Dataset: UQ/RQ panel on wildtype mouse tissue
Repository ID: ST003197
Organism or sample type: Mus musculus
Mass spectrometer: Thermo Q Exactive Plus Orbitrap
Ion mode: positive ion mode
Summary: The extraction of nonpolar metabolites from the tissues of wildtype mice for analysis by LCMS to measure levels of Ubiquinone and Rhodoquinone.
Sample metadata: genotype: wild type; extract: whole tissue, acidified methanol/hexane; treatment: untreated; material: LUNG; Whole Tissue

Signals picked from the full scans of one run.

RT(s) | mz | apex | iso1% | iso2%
383 | 695.446 | 2.0e4 | - | -
384 | 682.632 | 2.0e4 | - | -
385 | 792.544 | 4.6e4 | - | -
385 | 814.653 | 4.5e4 | - | -
385 | 969.720 | 3.7e4 | - | -
385 | 748.530 | 3.4e4 | - | -
385 | 751.499 | 3.2e4 | - | -
385 | 672.518 | 2.4e4 | - | -
386 | 941.738 | 5.0e4 | - | -
386 | 647.460 | 4.6e4 | - | -
386 | 928.720 | 4.5e4 | - | -
386 | 626.593 | 3.6e4 | - | -
386 | 847.633 | 3.5e4 | - | -
386 | 631.533 | 3.3e4 | - | -
386 | 957.731 | 3.1e4 | 66 | -
386 | 623.377 | 3.1e4 | - | -
386 | 723.481 | 2.9e4 | - | -
386 | 963.729 | 2.8e4 | - | -
386 | 634.646 | 2.8e4 | - | -
386 | 859.540 | 2.6e4 | 40 | -
386 | 804.603 | 2.3e4 | - | -
386 | 667.405 | 2.2e4 | - | -
386 | 807.533 | 2.2e4 | - | -
386 | 608.584 | 2.1e4 | - | -
386 | 701.399 | 5.5e4 | - | -
386 | 796.538 | 3.8e4 | 78 | -
386 | 995.678 | 3.7e4 | - | -
386 | 753.483 | 3.5e4 | - | -
386 | 856.646 | 3.2e4 | - | -
386 | 942.723 | 3.0e4 | - | -
386 | 965.679 | 2.7e4 | - | -
386 | 675.487 | 2.5e4 | - | -
386 | 702.413 | 2.3e4 | - | -
386 | 703.512 | 2.3e4 | - | -
386 | 975.728 | 2.3e4 | - | -
386 | 617.500 | 2.3e4 | - | -
386 | 705.511 | 2.1e4 | - | -
387 | 955.776 | 5.1e4 | - | -
387 | 600.471 | 2.7e4 | - | -
387 | 658.504 | 2.7e4 | - | -
387 | 795.516 | 2.2e4 | - | -
388 | 925.798 | 5.3e4 | - | -
388 | 837.572 | 4.4e4 | - | -
388 | 928.711 | 4.0e4 | - | -
388 | 906.653 | 3.6e4 | - | -
388 | 950.816 | 3.6e4 | - | -
388 | 902.690 | 3.2e4 | - | -
388 | 788.594 | 2.9e4 | - | -
388 | 905.517 | 2.8e4 | - | -
388 | 890.642 | 2.6e4 | - | -
388 | 994.668 | 2.5e4 | - | -
388 | 811.561 | 2.3e4 | - | -
389 | 855.643 | 4.7e4 | - | -
389 | 845.631 | 3.9e4 | - | -
389 | 948.750 | 3.4e4 | - | -
389 | 840.688 | 3.2e4 | - | -
389 | 901.690 | 3.1e4 | - | -
389 | 705.496 | 2.9e4 | - | -
389 | 916.695 | 2.9e4 | - | -
389 | 725.442 | 2.7e4 | - | -
389 | 849.588 | 2.6e4 | - | -
389 | 810.542 | 2.6e4 | - | -
389 | 815.534 | 2.5e4 | - | -
389 | 862.617 | 2.5e4 | - | -
389 | 684.386 | 2.5e4 | - | -
389 | 761.576 | 2.3e4 | - | -
389 | 755.553 | 2.3e4 | - | -
389 | 777.579 | 2.1e4 | - | -
389 | 823.573 | 2.0e4 | - | -
389 | 996.692 | 2.0e4 | - | -
389 | 926.806 | 2.3e4 | - | -
391 | 830.637 | 2.6e4 | - | -
391 | 831.636 | 2.2e4 | - | -
391 | 926.656 | 2.9e4 | - | -
391 | 827.606 | 2.7e4 | - | -
391 | 942.707 | 2.4e4 | - | -
391 | 710.497 | 2.2e4 | - | -
391 | 979.699 | 2.0e4 | - | -
391 | 719.477 | 2.0e4 | - | -
391 | 694.464 | 2.0e4 | - | -
392 | 750.509 | 2.1e4 | - | -
392 | 953.708 | 3.7e4 | - | -
392 | 829.632 | 3.1e4 | - | -
392 | 843.683 | 3.0e4 | - | -
392 | 859.678 | 2.9e4 | - | -
392 | 786.596 | 2.6e4 | - | -
392 | 633.436 | 2.5e4 | - | -
393 | 751.499 | 2.5e4 | - | -
394 | 758.225 | 2.2e4 | - | -
395 | 877.746 | 5.3e4 | - | -
395 | 860.768 | 2.8e4 | 58 | 54
396 | 647.461 | 3.8e4 | 57 | -
396 | 670.619 | 2.4e4 | - | -
396 | 624.593 | 2.3e4 | - | -
397 | 839.717 | 3.8e4 | - | -
397 | 672.537 | 2.6e4 | - | -
397 | 694.636 | 2.5e4 | 48 | -
397 | 671.459 | 2.4e4 | - | -
397 | 888.767 | 2.3e4 | - | -
397 | 905.519 | 2.3e4 | - | -
